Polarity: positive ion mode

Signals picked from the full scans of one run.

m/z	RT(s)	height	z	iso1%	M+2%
591.571	1038	3.2e1	-	-	-
660.641	1038	3.0e1	-	-	-
217.108	1038	2.3e1	-	-	-
717.686	1038	1.9e1	-	-	-
226.957	1039	2.6e1	-	-	-
124.091	1039	1.2e1	-	-	-
498.509	1039	1.0e1	-	-	-
607.583	1039	2.6e1	-	-	-
575.417	1039	2.5e1	-	-	-
526.426	1039	1.8e1	-	-	-
529.431	1039	1.2e1	-	-	-
740.698	1039	1.0e1	-	-	-
630.593	1040	3.5e1	-	-	-
524.528	1040	2.8e1	-	-	-
588.557	1040	2.7e1	-	-	-
593.576	1040	2.6e1	-	-	-
569.570	1040	1.9e1	-	-	-
583.603	1040	1.8e1	-	-	-
158.971	1040	2.3e1	-	-	-
565.548	1040	1.8e1	-	-	-
170.099	1040	1.4e1	-	-	-
632.608	1041	3.6e1	-	-	-
399.318	1041	2.8e1	-	-	-
642.590	1041	2.4e1	-	-	-
585.525	1041	2.0e1	-	-	-
631.584	1041	1.9e1	-	-	-
535.497	1041	1.6e1	-	-	-
675.663	1041	1.3e1	-	-	-
659.611	1041	1.3e1	-	-	-
171.149	1041	1.1e1	-	-	-
136.029	1041	1.0e1	-	-	-
644.623	1041	2.7e1	-	-	-
526.543	1041	2.3e1	-	-	-
537.508	1041	2.0e1	-	-	-
651.673	1041	1.8e1	-	-	-
506.466	1041	1.6e1	-	-	-
365.901	1041	1.0e1	-	-	-
574.540	1042	2.2e1	-	-	-
656.621	1042	2.0e1	-	-	-
183.197	1042	9.1e0	-	-	-
548.511	1042	3.0e1	-	-	-
482.442	1042	1.7e1	-	-	-
721.756	1042	6.6e0	-	-	-
609.619	1043	2.3e1	-	-	-
661.646	1043	1.9e1	-	-	-
633.611	1043	1.6e1	-	-	-
419.323	1043	1.3e1	-	-	-
507.472	1043	1.3e1	-	-	-
646.628	1043	3.7e1	-	-	-
538.525	1043	2.9e1	-	-	-
524.515	1043	2.9e1	-	-	-
265.972	1043	2.4e1	-	-	-
520.486	1043	1.8e1	-	-	-
629.584	1043	1.5e1	-	-	-
597.617	1043	1.5e1	-	-	-
550.539	1044	3.5e1	-	-	-
602.556	1044	3.1e1	-	-	-
567.472	1044	8.1e0	-	-	-
146.978	1044	3.4e1	-	-	-
112.090	1044	1.4e1	-	-	-
583.504	1044	1.0e1	-	-	-
539.531	1045	2.3e1	-	-	-
570.482	1045	2.4e1	-	-	-
577.539	1045	2.2e1	-	-	-
621.601	1045	2.2e1	-	-	-
487.371	1045	2.0e1	-	-	-
712.659	1045	1.4e1	-	-	-
365.886	1045	8.1e0	-	-	-
632.615	1046	3.6e1	-	-	-
546.498	1046	2.6e1	-	-	-
712.672	1046	1.6e1	-	-	-
136.023	1046	1.0e1	-	-	-
658.623	1046	3.5e1	-	-	-
690.681	1046	3.0e1	-	-	-
650.656	1046	2.8e1	-	-	-
530.453	1046	8.8e0	-	-	-
582.587	1047	3.7e1	-	-	-
103.955	1047	1.8e1	-	-	-
704.706	1047	1.6e1	-	-	-
686.656	1047	1.5e1	-	-	-
102.089	1047	1.4e1	-	-	-
626.674	1047	1.2e1	-	-	-
715.221	1047	9.1e0	-	-	-
124.087	1047	1.0e1	-	-	-
571.615	1047	7.1e0	-	-	-
548.521	1048	2.5e1	-	-	-
229.138	1048	2.0e1	-	-	-
111.016	1048	1.0e1	-	-	-
646.627	1048	3.6e1	-	-	-
644.604	1048	3.3e1	-	-	-
595.605	1048	2.3e1	-	-	-
539.541	1048	1.5e1	-	-	-
574.533	1049	2.9e1	-	-	-
129.989	1049	2.4e1	-	-	-
672.635	1049	2.2e1	-	-	-
587.525	1049	1.7e1	-	-	-
102.093	1049	1.7e1	-	-	-
170.095	1049	1.3e1	-	-	-
173.077	1049	9.6e0	-	-	-
664.655	1049	3.3e1	-	-	-
630.595	1049	2.7e1	-	-	-
535.490	1049	1.8e1	-	-	-
531.396	1049	1.6e1	-	-	-
701.675	1050	1.4e1	-	-	-
751.509	1050	8.1e0	-	-	-
557.586	1050	8.1e0	-	-	-
567.561	1050	3.1e1	-	-	-
607.580	1050	2.8e1	-	-	-
591.566	1050	2.5e1	-	-	-
522.495	1050	2.5e1	-	-	-
593.577	1050	2.5e1	-	-	-
718.724	1050	2.4e1	-	-	-
217.104	1050	2.3e1	-	-	-
717.710	1050	1.3e1	-	-	-
618.603	1051	3.6e1	-	-	-
602.555	1051	3.2e1	-	-	-
704.716	1051	2.1e1	-	-	-
663.653	1051	2.0e1	-	-	-
700.663	1051	1.8e1	-	-	-
508.490	1051	1.6e1	-	-	-
645.594	1051	1.6e1	-	-	-
105.954	1051	1.0e1	-	-	-
527.549	1051	9.1e0	-	-	-
147.931	1051	9.1e0	-	-	-
564.552	1051	3.4e1	-	-	-
553.550	1051	2.9e1	-	-	-
660.651	1051	2.2e1	-	-	-
686.640	1051	1.8e1	-	-	-
406.334	1051	1.6e1	-	-	-
728.694	1051	1.3e1	-	-	-
491.438	1051	8.1e0	-	-	-
521.481	1052	1.7e1	-	-	-
487.370	1052	1.5e1	-	-	-
693.646	1052	1.3e1	-	-	-
550.533	1052	3.3e1	-	-	-
674.649	1052	2.6e1	-	-	-
635.633	1052	2.1e1	-	-	-
732.739	1052	1.3e1	-	-	-
136.025	1052	7.1e0	-	-	-
213.109	1052	5.4e0	-	-	-
103.961	1053	1.8e1	-	-	-
399.309	1053	1.6e1	-	-	-
229.145	1053	1.5e1	-	-	-
183.193	1053	9.1e0	-	-	-
112.018	1053	6.1e0	-	-	-
676.691	1053	3.0e1	-	-	-
628.578	1053	2.1e1	-	-	-
547.497	1053	1.9e1	-	-	-
714.677	1053	1.8e1	-	-	-
576.548	1054	3.5e1	-	-	-
650.650	1054	3.4e1	-	-	-
182.191	1054	3.3e1	-	-	-
548.517	1054	3.0e1	-	-	-
616.574	1054	2.7e1	-	-	-
603.557	1054	2.4e1	-	-	-
569.582	1054	1.6e1	-	-	-
539.541	1054	1.6e1	-	-	-
523.857	1054	6.1e0	-	-	-
646.620	1054	3.7e1	-	-	-
534.516	1054	1.9e1	-	-	-
112.090	1054	1.8e1	-	-	-
129.988	1054	1.4e1	-	-	-
365.902	1054	1.0e1	-	-	-
726.697	1055	1.2e1	-	-	-
689.693	1055	9.3e0	-	-	-
563.520	1055	1.7e1	-	-	-
571.473	1055	1.2e1	-	-	-
590.566	1056	3.2e1	-	-	-
145.987	1056	3.2e1	-	-	-
652.663	1056	2.8e1	-	-	-
501.868	1056	8.1e0	-	-	-
718.706	1056	2.1e1	-	-	-
573.498	1056	1.6e1	-	-	-
645.622	1056	1.5e1	-	-	-
742.693	1056	1.2e1	-	-	-
630.593	1057	2.8e1	-	-	-
634.884	1057	2.4e1	-	-	-
551.527	1057	2.4e1	-	-	-
670.623	1057	2.1e1	-	-	-
522.509	1057	1.9e1	-	-	-
648.624	1057	3.3e1	-	-	-
668.618	1057	1.7e1	-	-	-
625.641	1057	1.6e1	-	-	-
401.946	1058	2.5e1	-	-	-
654.636	1058	2.1e1	-	-	-
469.923	1058	3.2e1	-	-	-
593.583	1058	3.2e1	-	-	-
524.514	1058	3.2e1	-	-	-
619.605	1058	2.2e1	-	-	-
647.633	1058	2.1e1	-	-	-
544.476	1058	1.9e1	-	-	-
705.631	1058	1.5e1	-	-	-
870.756	1058	1.4e1	-	-	-
462.858	1059	2.1e1	-	-	-
605.895	1059	2.1e1	-	-	-
567.569	1059	1.9e1	-	-	-
639.658	1059	1.6e1	-	-	-
631.601	1059	1.4e1	-	-	-
605.584	1059	2.7e1	-	-	-
591.573	1059	2.0e1	-	-	-
